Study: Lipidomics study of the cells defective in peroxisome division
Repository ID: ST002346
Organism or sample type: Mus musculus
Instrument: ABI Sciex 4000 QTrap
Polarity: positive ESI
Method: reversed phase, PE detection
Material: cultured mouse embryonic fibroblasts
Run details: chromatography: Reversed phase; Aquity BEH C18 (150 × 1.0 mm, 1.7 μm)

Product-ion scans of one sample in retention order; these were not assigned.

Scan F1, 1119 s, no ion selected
915.30 100
819.80 100
688.80 100
410.90 100
407.80 100

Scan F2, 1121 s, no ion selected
605.10 100
405.80 100
404.80 100

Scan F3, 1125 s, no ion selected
843.00 67
730.90 33
499.60 33
472.00 33
467.80 33
454.40 100
453.80 33
453.50 33
408.80 33

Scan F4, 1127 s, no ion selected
698.10 100
658.70 100
420.90 100
411.50 100
410.90 100
409.30 100

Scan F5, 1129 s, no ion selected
407.20 50
405.13 100

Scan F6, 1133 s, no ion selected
541.00 33
514.60 100
513.70 33
472.30 33
454.33 67
409.20 33

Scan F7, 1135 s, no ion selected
410.00 100
409.70 100

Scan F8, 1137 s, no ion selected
793.50 33
643.40 67
455.80 100
406.30 33
406.10 33
405.40 33

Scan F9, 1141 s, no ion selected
800.20 50
588.10 50
566.20 50
526.00 50
514.00 50
471.60 50
453.77 100
409.10 100
400.20 50

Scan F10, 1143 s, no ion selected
622.70 100

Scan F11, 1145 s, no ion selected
405.80 100
405.10 100
404.70 100

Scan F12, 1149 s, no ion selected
837.50 50
638.60 100
513.70 100
511.30 50
468.20 50
453.80 100
453.60 50
453.30 50
446.30 50
422.90 50
